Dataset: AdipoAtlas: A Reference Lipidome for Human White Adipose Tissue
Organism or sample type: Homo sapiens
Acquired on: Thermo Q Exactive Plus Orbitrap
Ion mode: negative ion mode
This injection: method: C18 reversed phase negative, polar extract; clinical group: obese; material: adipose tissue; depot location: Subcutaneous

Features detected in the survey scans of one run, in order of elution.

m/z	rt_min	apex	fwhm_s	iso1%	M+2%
265.951	11.91	6.0e4	107	-	-
780.826	11.91	5.4e4	30	-	-
734.830	11.91	3.8e4	23	-	-
420.900	11.91	3.7e4	41	-	-
508.876	11.92	2.2e5	105	-	-
372.901	11.92	1.6e5	109	-	-
462.880	11.92	8.3e4	107	-	-
708.826	11.92	4.7e4	37	-	-
302.899	11.93	5.6e4	112	-	-
264.934	11.93	5.1e4	163	-	-
634.891	11.93	3.8e4	76	-	-
644.851	11.94	1.2e5	87	-	-
640.839	11.96	6.4e4	87	-	-
328.904	11.96	4.9e4	107	-	-
216.937	11.97	6.2e4	8	-	-
515.897	11.97	5.3e4	102	-	-
493.336	11.98	1.3e5	11	32	-
506.861	11.98	5.5e4	87	-	-
915.599	12.03	4.0e5	9	66	20
961.605	12.03	2.3e5	9	63	21
762.540	12.03	5.1e4	15	-	-
951.576	12.04	1.2e5	9	62	35
978.595	12.05	3.8e4	9	63	-
505.332	12.17	1.3e5	9	47	-
617.184	12.18	5.5e4	15	-	-
754.162	12.19	4.0e4	18	-	-
618.188	12.20	8.0e4	16	-	-
309.280	12.22	1.1e5	11	23	-
101.934	12.22	8.6e4	16	-	-
602.210	12.22	3.8e4	16	-	-
516.427	12.23	1.8e5	10	37	8
506.398	12.23	8.2e4	8	-	-
159.939	12.23	6.6e4	13	-	-
481.209	12.23	5.8e4	10	-	-
284.267	12.24	3.8e5	10	21	-
283.264	12.24	2.6e5	11	-	-
116.921	12.24	1.3e5	17	-	-
414.225	12.24	8.6e4	10	17	-
413.222	12.24	5.7e4	10	-	-
549.197	12.24	5.4e4	13	-	-
115.921	12.25	1.0e6	19	-	-
160.935	12.25	2.3e5	13	-	-
418.247	12.25	5.1e4	11	-	-
265.148	12.25	4.1e4	11	-	-
652.465	12.25	4.0e4	9	31	-
446.242	12.25	4.0e4	12	-	-
156.981	12.26	7.9e4	16	-	-
550.200	12.26	7.5e4	15	-	-
482.213	12.26	7.4e4	12	28	-
352.255	12.26	6.9e4	10	-	-
466.235	12.26	5.7e4	12	-	-
204.124	12.26	5.0e4	19	-	-
117.919	12.26	4.0e4	13	-	-
533.417	12.26	3.8e4	7	-	-
556.217	12.27	3.8e4	12	-	-
398.248	12.27	3.7e4	11	-	-
351.252	12.28	4.6e4	10	-	-
164.947	12.28	9.3e4	481	-	-
465.232	12.30	4.2e4	13	-	-
186.929	12.31	2.5e5	494	-	-
412.192	12.31	3.9e4	17	-	-
686.175	12.32	5.0e4	17	-	-
160.974	12.32	4.6e4	16	-	-
685.172	12.32	3.7e4	14	-	-
413.196	12.33	6.3e4	17	-	-
545.226	12.37	1.1e5	10	28	21
526.855	12.45	4.0e4	26	-	-
634.890	12.53	4.3e4	21	-	-
850.553	12.53	3.8e4	9	-	-
955.594	12.54	1.3e5	7	60	-
486.416	12.54	6.9e4	11	29	-
216.937	12.56	8.0e4	29	-	-
363.942	12.57	6.0e4	27	-	-
169.833	12.57	3.8e4	25	-	-
167.837	12.59	4.2e4	27	-	-
254.917	12.60	2.6e5	486	-	-
234.761	12.60	1.2e5	25	-	-
148.950	12.60	6.8e4	33	-	-
236.759	12.61	4.5e4	24	-	-
168.836	12.61	3.7e4	16	-	-
646.856	12.62	5.0e4	26	-	-
372.901	12.63	1.5e5	143	-	-
530.867	12.63	9.1e4	27	-	-
780.826	12.63	4.2e4	23	-	-
656.885	12.64	1.0e5	24	-	-
718.856	12.64	9.8e4	24	-	-
370.887	12.64	9.2e4	32	-	-
170.833	12.64	4.6e4	26	-	-
500.853	12.66	3.9e4	23	-	-
957.610	12.67	1.6e5	8	58	22
724.873	12.67	5.1e4	25	-	-
531.883	12.67	4.4e4	24	-	-
230.766	12.72	1.4e5	25	-	-
712.839	12.72	7.0e4	24	-	-
259.934	12.72	5.8e4	35	-	-
304.914	12.73	2.4e5	148	-	-
288.936	12.73	1.2e5	148	-	-
786.843	12.73	5.5e4	22	-	-
708.826	12.73	4.7e4	23	-	-
656.825	12.73	4.1e4	26	-	-
134.865	12.74	1.1e6	3	-	-
462.880	12.74	8.1e4	34	-	-
243.953	12.74	3.7e4	22	-	-
507.350	12.75	6.0e4	9	40	-
173.926	12.75	5.4e4	160	-	-
404.882	12.75	4.4e4	26	-	-
409.311	12.79	6.9e4	14	-	-
827.478	12.88	1.7e5	14	45	-
760.494	12.88	1.3e5	16	26	-
593.406	12.88	7.4e4	11	41	-
681.474	12.89	4.7e4	11	39	35
206.973	12.90	4.3e5	117	-	-
840.524	12.90	2.9e5	10	44	25
986.528	12.90	1.6e5	10	-	-
1054.516	12.90	6.5e4	8	44	-
908.512	12.90	5.8e4	10	55	-
963.453	12.90	4.9e4	17	43	-
867.543	12.91	5.4e4	7	56	-
692.507	12.92	8.5e5	13	22	4
918.541	12.92	5.5e5	10	49	14
759.491	12.92	3.3e5	16	-	-
804.546	12.92	1.7e5	10	48	-
895.466	12.92	8.8e4	18	-	-
631.479	12.92	7.6e4	10	48	-
889.449	12.92	3.9e4	11	-	-
821.461	12.92	3.9e4	9	-	-
178.978	12.92	4.5e5	128	-	-
987.532	12.92	7.9e4	9	36	-
896.469	12.94	4.0e4	16	-	-
717.519	13.09	1.0e5	11	38	-
225.897	13.11	3.9e4	53	-	-
216.937	13.12	6.2e4	25	-	-
170.833	13.12	4.5e4	13	-	-
239.949	13.15	3.9e4	54	-	-
167.837	13.16	4.5e4	15	-	-
239.060	13.18	3.9e4	12	-	-
746.459	13.31	1.1e5	11	51	-
643.497	13.31	6.3e4	10	28	-
750.423	13.31	5.2e4	10	-	-
802.478	13.31	1.9e5	11	50	-
707.497	13.31	3.7e4	12	-	-
216.937	13.32	4.8e4	3	-	-
705.491	13.36	3.9e5	11	41	-
824.476	13.36	2.8e5	10	39	11
642.493	13.36	1.6e5	10	-	-
814.447	13.36	4.0e4	11	57	-
748.455	13.36	3.9e4	10	-	-
804.483	13.37	3.8e4	10	-	-
448.850	13.46	3.9e4	72	-	-
249.964	13.47	8.8e4	157	-	-
327.921	13.47	5.5e4	95	-	-
634.891	13.49	4.6e4	87	-	-
332.922	13.50	9.7e4	148	-	-
395.908	13.51	6.7e4	96	-	-
572.852	13.53	1.2e5	96	-	-
628.874	13.53	5.4e4	92	-	-
232.764	13.56	1.9e5	84	-	-
296.951	13.56	5.9e4	196	-	-
302.899	13.56	5.7e4	98	-	-
430.928	13.58	1.3e5	100	-	-
364.938	13.58	7.1e4	145	-	-
537.900	13.59	4.0e4	92	-	-
424.912	13.60	8.4e4	141	-	-
580.866	13.60	4.3e4	22	-	-
234.761	13.61	1.3e5	85	-	-
376.903	13.62	9.0e4	102	-	-
146.966	13.63	1.3e5	61	-	-
296.890	13.63	8.9e4	76	-	-
380.863	13.63	4.6e4	73	-	-
236.759	13.63	4.3e4	58	-	-
656.825	13.65	4.8e4	66	-	-
167.837	13.67	4.6e4	57	-	-
226.963	13.69	7.5e4	75	-	-
506.861	13.69	5.6e4	76	-	-
298.887	13.70	6.4e4	73	-	-
666.842	13.70	6.0e4	78	-	-
440.889	13.71	2.3e5	143	-	-
216.937	13.73	7.4e4	26	-	-
588.837	13.73	6.5e4	95	-	-
172.941	13.73	3.7e4	64	-	-
318.952	13.74	4.2e4	82	-	-
310.931	13.75	9.3e5	67	-	-
158.978	13.76	7.0e5	115	-	-
119.947	13.76	1.0e5	100	-	-
215.868	13.76	3.9e4	39	-	-
514.893	13.77	5.9e5	139	-	-
508.876	13.77	2.1e5	133	-	-
598.855	13.77	9.1e4	96	-	-
463.896	13.77	4.6e4	72	-	-
230.766	13.78	1.6e5	81	-	-
284.925	13.79	5.3e4	82	-	-
168.836	13.79	3.7e4	38	-	-
453.926	13.80	6.3e4	94	-	-
299.919	13.80	4.1e4	69	-	-
308.916	13.82	1.5e5	102	-	-
560.886	13.82	7.0e4	99	-	-
356.888	13.82	4.4e4	71	-	-
306.919	13.82	4.4e5	107	-	-
498.916	13.82	9.2e4	99	-	-
621.437	13.82	6.3e4	12	-	-
